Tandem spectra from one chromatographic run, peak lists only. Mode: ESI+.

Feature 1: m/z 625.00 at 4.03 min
89.060 3
133.086 5
177.112 2
194.097 3
321.095 2
333.189 3
347.168 4
377.214 3
391.194 5
459.281 3
481.262 100
481.484 4
482.266 22
483.268 4
495.241 5
497.236 6
507.315 11
508.318 3
619.415 5

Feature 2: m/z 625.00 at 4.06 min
84.960 2
89.060 2
133.087 5
177.112 2
194.097 2
321.095 3
459.280 3
481.262 100
481.484 4
482.265 20
483.267 4
495.241 9
497.236 7
507.315 16
508.318 4
509.220 2
619.415 5

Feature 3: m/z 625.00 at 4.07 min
84.960 5
91.055 5
105.070 4
112.112 4
115.054 4
128.063 4
133.087 6
149.024 3
174.092 3
200.071 4
201.046 4
215.082 4
248.165 4
279.095 5
321.095 3
336.225 5
481.262 100
482.265 20
483.268 3
495.241 11
497.236 7
507.315 35
508.318 9
509.220 3
513.159 4
565.284 4
619.413 11
620.418 3

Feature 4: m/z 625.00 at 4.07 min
84.960 15
91.054 15
105.071 12
107.050 9
112.113 12
115.054 13
128.061 10
133.087 9
149.023 11
174.093 10
200.071 10
201.047 14
215.082 17
248.164 17
279.094 14
317.086 11
336.225 23
481.261 100
482.265 19
494.283 10
495.241 15
507.314 75
508.317 17
513.157 14
565.283 19
606.383 10
619.413 31
620.419 10

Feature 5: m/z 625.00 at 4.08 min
84.960 39
91.055 38
105.070 23
107.049 23
112.113 33
114.092 20
115.054 29
128.062 24
149.024 28
174.092 26
200.071 26
201.048 33
207.066 22
215.082 55
232.170 25
248.165 46
279.094 36
317.086 21
336.225 92
481.263 78
494.284 23
507.315 100
508.317 22
513.159 33
565.283 71
606.383 22
619.413 70
620.417 22

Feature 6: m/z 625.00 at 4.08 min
84.960 35
91.054 35
105.070 21
107.049 19
112.112 26
114.092 18
115.054 26
128.062 18
149.023 22
174.091 21
200.071 29
201.046 29
207.066 20
215.082 58
232.170 19
248.165 56
279.094 39
293.143 18
336.225 100
337.229 17
391.193 18
481.262 27
494.284 19
507.315 42
513.157 19
565.283 89
566.286 20
619.413 51

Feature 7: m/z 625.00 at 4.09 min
84.960 27
91.055 32
105.070 18
107.050 18
112.112 23
114.092 14
115.054 20
128.062 17
129.070 14
149.024 23
174.091 15
188.143 15
200.071 33
201.047 25
207.065 17
215.081 51
248.164 62
279.095 27
293.144 17
311.184 16
336.225 72
391.194 18
405.172 15
507.314 15
521.258 16
565.283 100
566.287 24
619.412 34

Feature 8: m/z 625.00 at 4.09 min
84.960 23
91.054 30
105.070 14
107.050 13
112.113 20
115.055 19
128.061 16
129.069 13
149.024 20
188.144 12
200.071 38
201.048 21
207.066 16
215.082 34
248.165 58
279.094 21
293.143 12
311.184 11
336.226 40
391.194 17
405.174 16
515.188 17
521.253 11
565.283 100
566.286 24
581.258 11
606.383 12
619.412 20

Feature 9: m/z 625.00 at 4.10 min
77.039 11
84.960 21
91.054 27
105.070 15
107.050 13
112.113 20
115.054 18
119.086 11
128.061 13
149.024 19
200.071 37
201.047 20
207.065 14
215.082 22
217.104 13
248.164 42
279.094 21
293.144 14
311.184 12
336.226 17
391.194 18
405.174 13
451.168 10
515.188 22
565.283 100
566.286 23
606.381 12
619.413 18

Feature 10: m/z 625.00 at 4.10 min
84.960 22
91.054 26
105.070 14
107.050 10
112.112 18
115.054 16
128.062 14
129.070 13
149.024 19
194.097 14
200.071 33
201.047 19
207.065 11
215.083 11
217.104 12
248.164 24
279.094 20
293.143 11
391.193 19
405.174 13
451.170 13
515.189 22
565.284 100
566.287 23
567.285 9
579.262 10
606.383 17
619.413 22

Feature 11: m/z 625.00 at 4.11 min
84.960 21
91.055 23
105.070 11
112.112 17
115.054 15
128.062 13
129.069 13
149.023 21
165.019 9
194.098 19
200.071 21
201.046 15
207.066 12
217.106 11
248.165 13
279.095 18
391.195 26
405.175 13
451.169 13
494.283 10
515.189 13
565.284 100
566.287 25
579.262 10
581.258 10
606.384 15
619.414 30
620.418 10

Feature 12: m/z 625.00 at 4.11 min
84.960 17
91.054 20
100.113 8
105.070 12
112.112 16
115.054 13
120.082 8
128.062 12
129.069 11
149.024 25
165.018 10
194.098 22
200.072 11
201.047 14
207.066 11
279.094 16
391.194 30
405.173 11
475.325 9
494.283 11
506.284 10
565.284 100
566.287 24
579.262 9
581.257 9
606.383 12
619.415 31
620.417 9

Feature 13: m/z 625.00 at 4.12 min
84.960 13
91.055 15
105.070 9
107.050 7
112.113 14
115.054 10
128.062 9
129.069 9
147.008 7
149.024 21
165.018 8
194.097 16
201.047 12
207.066 9
279.094 13
300.121 6
391.194 24
405.173 8
475.327 11
494.284 10
506.284 8
524.279 7
565.284 100
566.287 25
579.261 7
581.260 9
606.382 9
619.414 21

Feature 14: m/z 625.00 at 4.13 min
84.960 11
91.055 11
105.070 6
107.050 6
112.112 11
115.055 8
120.081 6
128.061 7
129.069 6
149.023 18
194.097 10
201.047 9
207.066 7
279.095 9
291.084 6
300.122 6
382.148 5
391.194 17
475.325 8
494.284 6
506.285 5
565.284 100
566.287 25
567.286 6
579.261 7
581.260 8
606.382 8
619.414 11

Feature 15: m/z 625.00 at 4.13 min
84.960 10
91.055 11
105.071 6
107.050 5
112.112 9
115.054 6
120.082 5
127.054 5
128.063 5
129.070 5
149.024 16
194.096 6
201.047 8
207.065 6
279.094 8
291.085 8
300.121 5
382.149 6
391.194 11
475.325 9
506.283 5
565.283 100
566.286 25
567.287 6
579.262 7
581.258 8
606.385 8
619.413 4

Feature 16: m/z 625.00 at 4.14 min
84.960 11
91.054 12
105.071 7
107.049 5
112.112 9
115.054 7
120.081 6
128.063 6
149.023 21
154.050 6
173.080 9
201.046 11
207.066 7
210.112 6
264.125 7
279.094 11
291.085 12
382.147 9
391.193 9
449.199 6
461.273 7
475.324 12
565.283 100
566.286 24
567.287 6
579.262 8
581.261 8
606.383 11

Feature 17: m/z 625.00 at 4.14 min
84.960 16
91.055 20
105.070 11
112.112 15
115.054 12
120.082 9
128.062 10
129.069 9
149.024 34
154.051 13
173.078 13
201.047 15
207.066 12
210.112 12
264.124 11
279.094 17
291.085 22
331.080 11
382.147 20
391.194 15
449.199 10
461.273 14
475.326 24
565.283 100
566.286 25
579.261 12
581.258 9
606.384 19

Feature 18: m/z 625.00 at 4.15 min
84.960 33
91.055 42
105.070 22
112.112 27
115.054 22
120.081 22
128.063 23
129.069 19
149.024 73
153.091 18
154.051 29
173.079 20
201.046 33
207.065 24
210.113 28
264.124 27
279.094 33
291.084 41
331.080 21
382.147 48
391.194 32
449.199 19
461.274 24
475.325 56
524.267 19
565.283 100
566.287 25
606.384 33

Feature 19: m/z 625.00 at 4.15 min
84.960 48
91.055 53
105.071 31
112.113 41
115.055 36
120.081 28
128.061 24
129.069 24
149.024 100
153.092 25
154.051 49
201.047 37
207.066 31
210.113 53
264.123 48
279.094 41
291.085 55
303.178 28
382.147 87
391.193 47
449.200 31
461.273 27
475.325 74
487.216 27
524.268 43
539.266 30
565.284 64
606.383 47

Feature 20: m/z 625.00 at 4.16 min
84.960 45
91.054 43
105.070 29
112.112 41
115.054 34
120.081 32
128.063 28
149.023 98
153.091 32
154.051 57
198.114 32
201.048 45
207.066 36
210.113 59
240.124 31
264.123 55
279.095 47
291.085 61
382.148 100
391.194 44
449.202 31
475.325 52
487.215 28
524.268 47
525.279 51
539.264 29
565.284 27
606.383 40

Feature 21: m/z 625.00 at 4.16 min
84.960 45
91.055 44
105.070 25
112.112 41
115.055 31
120.082 26
128.062 28
149.023 98
153.091 32
154.051 59
198.113 30
201.047 44
207.066 32
210.112 59
240.125 30
264.124 55
279.094 45
291.085 59
311.183 28
382.147 100
391.194 40
435.219 28
449.200 30
487.216 26
524.267 33
525.287 98
539.266 46
606.383 31

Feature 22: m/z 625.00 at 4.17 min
84.960 15
91.055 15
105.070 11
112.112 14
115.055 11
120.081 9
128.061 9
133.087 9
149.023 42
153.091 11
154.051 21
198.114 11
201.047 15
207.065 11
210.113 22
240.123 10
264.123 19
279.093 15
291.084 25
303.178 9
382.147 35
391.194 16
405.172 9
435.220 13
449.198 11
525.287 100
526.291 21
539.266 25

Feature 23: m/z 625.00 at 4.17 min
84.960 6
91.055 6
105.070 4
112.112 7
115.054 5
120.081 5
133.086 6
149.023 23
153.091 4
154.051 9
198.114 4
201.047 6
207.066 6
210.113 9
264.123 9
279.094 5
291.084 14
303.178 4
311.183 4
382.147 15
391.193 7
405.172 4
435.221 6
449.201 5
525.288 100
526.292 22
539.266 15
541.263 8

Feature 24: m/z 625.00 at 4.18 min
70.066 4
77.039 5
83.086 4
84.960 10
89.060 6
91.054 5
105.071 4
112.112 7
120.081 3
133.087 7
149.024 18
154.050 5
201.048 3
207.066 3
210.113 7
264.125 6
279.096 4
291.085 12
382.149 9
391.195 6
435.222 4
449.203 3
503.307 3
525.290 100
526.294 22
527.296 4
539.268 10
541.263 8

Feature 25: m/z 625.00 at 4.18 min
84.960 2
89.060 2
91.055 2
112.112 3
133.087 5
149.024 12
154.050 4
177.112 2
201.047 2
207.065 2
210.113 4
264.124 4
279.094 2
291.084 7
377.215 3
382.147 6
391.193 4
435.220 3
449.199 2
503.307 3
525.288 100
525.520 3
526.292 23
527.294 4
539.266 7
541.262 7

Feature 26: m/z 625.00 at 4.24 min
133.087 6
149.023 6
153.091 3
154.050 7
198.114 3
210.113 7
215.053 3
240.123 3
264.123 6
291.085 3
311.183 4
335.110 5
346.127 3
377.215 10
382.147 10
391.194 11
405.175 3
407.225 4
421.240 3
435.220 5
503.306 4
525.288 100
525.520 4
526.291 22
527.294 4
539.267 10
541.262 8
620.400 4

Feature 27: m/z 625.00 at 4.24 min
105.070 5
133.087 6
149.024 16
153.091 6
154.051 12
198.114 5
207.066 5
210.113 13
215.054 6
240.124 5
264.124 11
291.085 6
300.122 7
311.183 7
335.111 12
377.215 21
382.147 18
391.194 24
405.174 6
407.225 7
421.239 9
435.221 12
525.288 100
526.292 22
539.267 14
541.263 8
609.310 5
620.399 10

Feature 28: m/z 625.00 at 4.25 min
105.070 15
149.023 48
153.091 13
154.051 26
177.055 15
198.114 13
207.066 15
210.113 26
215.053 19
264.123 26
291.085 14
300.121 29
311.183 17
335.111 32
377.214 61
382.147 42
391.194 64
392.198 13
405.174 16
407.224 14
421.241 39
435.220 29
449.199 12
525.288 100
526.291 21
539.266 18
609.308 23
620.398 24

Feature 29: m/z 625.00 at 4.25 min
91.054 14
105.070 21
112.113 15
121.028 25
149.024 91
154.050 25
177.055 15
204.981 17
207.066 23
210.113 25
215.053 26
264.124 24
300.121 42
311.183 19
335.111 39
363.069 18
377.214 100
378.219 16
382.148 49
391.194 78
405.175 19
421.241 60
435.220 33
442.234 17
449.199 15
525.288 36
609.309 42
620.399 31

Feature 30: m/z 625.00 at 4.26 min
105.070 13
121.029 31
149.024 100
154.050 14
204.101 10
204.981 27
207.065 21
210.113 14
215.053 18
264.123 13
300.121 27
311.183 10
335.110 28
357.019 12
363.068 21
377.214 77
378.217 13
382.148 32
385.971 10
391.194 47
405.173 14
421.240 31
429.051 11
435.220 20
442.233 13
449.200 10
609.308 35
620.398 24

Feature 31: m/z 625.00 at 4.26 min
121.029 33
149.024 100
150.027 8
154.051 9
204.102 11
204.981 29
207.065 20
210.113 8
215.053 13
300.121 16
335.111 19
336.217 9
357.019 17
363.069 21
377.214 50
382.147 24
385.972 13
391.193 27
405.173 10
413.072 9
421.240 13
429.050 17
435.220 9
442.233 8
487.212 9
504.208 8
609.309 30
620.399 23

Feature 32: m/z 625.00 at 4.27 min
121.029 33
149.024 100
149.058 7
150.027 8
188.108 7
204.102 11
204.981 29
207.066 19
215.053 9
300.121 11
335.111 11
336.216 8
352.997 10
357.018 18
363.069 22
365.123 10
377.214 29
382.147 18
385.972 15
391.193 18
405.173 7
413.072 9
429.049 20
487.214 10
504.208 7
609.308 25
620.399 25
621.402 8

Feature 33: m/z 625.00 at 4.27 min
120.081 8
121.029 35
149.024 100
150.027 8
188.107 9
204.101 9
204.981 30
207.065 20
215.053 10
220.134 9
300.121 10
335.111 8
352.997 11
357.019 20
363.070 24
365.121 18
377.215 21
382.148 16
385.972 16
391.194 18
413.072 10
429.049 22
487.213 11
504.207 7
609.309 26
610.312 7
620.399 28
621.403 9

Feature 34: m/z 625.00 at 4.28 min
120.081 6
121.029 33
149.024 100
150.027 8
188.108 10
204.981 28
207.066 18
215.054 10
220.133 7
300.121 13
311.182 7
335.111 6
352.997 11
357.018 18
363.069 23
365.121 28
377.214 19
382.148 13
385.972 16
391.194 19
413.072 10
429.049 22
487.213 10
504.207 7
609.308 28
610.313 8
620.399 30
621.402 10

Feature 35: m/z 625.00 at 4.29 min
121.029 34
149.024 100
150.027 9
167.034 6
188.107 10
204.981 29
207.066 19
215.053 10
300.121 17
311.183 8
335.111 6
352.997 11
357.018 20
363.069 23
365.121 38
366.125 6
377.215 22
382.148 11
385.972 16
391.194 19
413.072 10
429.050 23
487.213 9
504.208 7
609.309 35
610.314 10
620.399 30
621.403 10

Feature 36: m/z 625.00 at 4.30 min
121.029 35
149.024 100
150.027 8
177.056 6
204.981 26
207.066 18
215.053 9
300.121 12
311.183 8
335.112 7
352.998 11
357.019 19
361.090 9
363.069 34
365.121 39
366.125 6
377.215 18
382.147 7
385.973 15
391.194 9
413.072 10
429.050 22
475.325 6
508.299 8
609.309 36
610.313 10
620.400 22
621.402 7

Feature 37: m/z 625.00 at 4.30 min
121.029 36
149.024 100
150.027 8
177.055 7
204.981 26
207.066 19
215.053 8
300.122 7
311.183 8
335.111 7
352.998 10
357.018 16
361.090 10
363.069 51
364.073 7
365.121 39
366.126 6
377.214 10
385.972 14
413.072 9
429.050 21
475.326 8
508.299 12
559.143 7
609.309 25
610.312 6
620.400 23
621.401 7

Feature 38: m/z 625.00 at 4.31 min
121.029 34
149.024 100
150.027 8
177.055 6
204.981 25
207.066 19
215.053 7
247.056 6
248.165 6
311.183 10
335.111 7
352.997 9
357.019 16
361.090 9
363.069 57
364.073 9
365.121 40
366.125 7
382.148 5
385.972 13
413.072 9
429.049 19
475.326 11
508.299 15
559.142 7
609.309 15
620.399 31
621.402 10

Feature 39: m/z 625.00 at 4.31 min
121.029 32
149.024 100
150.027 8
177.055 5
204.981 25
207.066 20
215.053 6
247.055 6
248.165 9
311.183 15
335.110 7
352.997 8
357.019 15
361.090 8
363.069 54
364.073 9
365.121 51
366.125 9
382.148 5
385.972 13
413.073 8
429.050 18
475.326 19
508.300 16
559.144 5
609.308 8
620.400 45
621.403 15

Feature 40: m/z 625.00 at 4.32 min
91.054 6
105.070 7
112.112 6
121.028 31
149.024 100
150.027 7
204.981 26
207.065 21
248.165 17
279.096 6
311.183 24
335.111 11
352.997 7
357.018 14
363.069 44
364.072 6
365.121 90
366.125 15
385.972 12
413.073 7
429.049 14
435.219 8
449.201 6
475.326 41
476.329 11
508.299 19
620.399 66
621.402 22

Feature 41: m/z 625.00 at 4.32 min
77.039 4
84.960 4
91.054 5
105.070 6
112.113 5
115.054 5
121.029 14
149.024 46
201.047 4
204.981 12
207.066 10
248.165 14
279.096 5
311.183 19
335.111 9
357.018 4
363.069 13
365.121 100
366.125 16
429.049 4
435.219 8
475.325 42
476.328 10
495.196 5
508.299 11
568.293 5
620.399 47
621.402 15

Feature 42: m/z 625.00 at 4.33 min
77.039 3
84.960 3
91.054 3
105.070 5
112.113 3
115.054 3
121.029 5
149.024 19
201.048 3
204.981 7
207.066 5
248.165 8
279.096 3
311.183 11
335.111 6
363.069 3
365.121 100
365.314 3
366.125 17
435.219 5
475.325 28
476.329 7
508.299 6
568.293 3
569.311 8
583.292 3
620.399 30
621.402 10

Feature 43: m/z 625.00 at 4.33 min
91.055 3
105.070 5
112.113 3
115.055 3
121.029 4
149.024 15
151.076 3
201.048 3
204.981 10
207.066 4
230.082 4
248.165 4
279.095 3
311.183 9
335.111 5
365.121 100
365.314 3
366.125 17
385.973 3
435.220 4
475.326 19
476.329 5
508.300 7
569.314 21
570.317 5
583.293 4
620.399 27
621.404 9

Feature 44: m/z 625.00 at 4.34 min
91.055 4
105.070 6
112.113 4
121.029 5
149.024 20
167.034 5
204.981 19
207.067 5
207.139 4
230.082 4
279.096 4
311.183 12
335.111 6
352.998 4
357.019 7
365.121 100
366.125 17
385.973 7
429.050 7
435.220 4
475.326 13
508.300 13
569.315 57
570.317 14
583.293 7
585.289 6
620.400 33
621.402 10

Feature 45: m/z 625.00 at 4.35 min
77.039 4
105.070 6
121.029 6
133.087 5
149.024 23
167.035 7
204.981 24
207.066 6
220.954 4
296.147 7
311.183 17
335.111 6
352.997 6
357.019 11
365.121 59
366.125 10
385.972 11
429.050 12
475.326 6
508.300 19
509.302 5
569.315 100
570.318 26
571.320 5
583.293 9
585.289 11
620.400 33
621.403 11

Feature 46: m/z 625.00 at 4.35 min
105.070 4
121.029 4
133.088 5
149.024 18
167.034 6
197.043 3
204.981 19
207.066 5
296.148 8
311.183 14
335.111 4
352.997 5
357.019 9
363.069 4
365.121 19
366.125 3
385.972 9
429.050 10
508.300 16
509.302 4
547.334 3
569.315 100
570.318 25
571.320 5
583.293 7
585.289 11
620.400 23
621.403 7

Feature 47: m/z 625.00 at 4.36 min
121.029 4
133.087 4
149.024 17
167.034 5
197.043 4
204.981 17
207.065 4
296.148 9
311.183 14
335.111 3
352.997 5
357.019 8
363.070 6
365.122 7
385.973 8
413.073 3
429.050 9
508.300 12
509.302 3
547.333 3
569.315 100
569.556 4
570.318 25
571.320 5
583.294 7
585.288 11
620.400 18
621.403 6

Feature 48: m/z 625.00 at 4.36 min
121.029 4
133.087 4
149.024 17
167.034 5
197.043 4
204.981 17
207.066 5
256.169 3
296.148 10
311.183 13
335.111 3
352.997 5
357.019 8
363.069 9
365.122 3
385.972 9
413.072 3
429.050 9
508.300 9
547.332 3
569.315 100
569.556 4
570.318 25
571.320 6
583.293 6
585.288 11
620.399 17
621.403 6

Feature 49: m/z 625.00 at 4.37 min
121.029 5
133.087 4
149.024 18
167.034 6
197.043 5
199.135 4
204.981 17
207.066 5
256.169 4
296.147 10
311.183 12
335.111 3
352.997 6
357.019 8
363.069 10
385.973 9
413.072 3
429.050 10
508.299 6
547.334 3
569.315 100
569.556 4
570.318 25
571.320 5
583.293 5
585.288 11
620.400 15
621.403 5

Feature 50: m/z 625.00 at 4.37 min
121.029 5
133.087 6
149.024 19
167.034 6
197.042 5
198.128 4
199.135 4
204.981 18
207.066 5
256.170 5
296.148 11
311.183 12
335.111 4
352.998 7
357.020 9
363.069 12
385.973 10
413.073 4
429.049 11
508.300 6
547.333 4
569.315 100
570.319 23
583.293 5
585.289 15
586.293 4
620.400 13
621.403 4

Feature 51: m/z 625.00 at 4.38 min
89.060 2
121.029 3
133.087 5
149.024 12
167.035 4
197.043 3
198.128 3
199.136 3
204.981 11
207.066 3
256.170 4
296.148 6
311.184 7
335.111 3
352.998 4
357.020 6
363.069 8
385.973 6
429.050 6
508.300 5
547.334 4
569.315 100
570.318 23
571.320 5
583.293 4
585.289 15
586.292 4
620.400 6

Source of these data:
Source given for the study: cover crops
This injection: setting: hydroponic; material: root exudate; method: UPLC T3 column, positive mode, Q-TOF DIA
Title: CoverCrop RootExudates LCMS/MS DIA
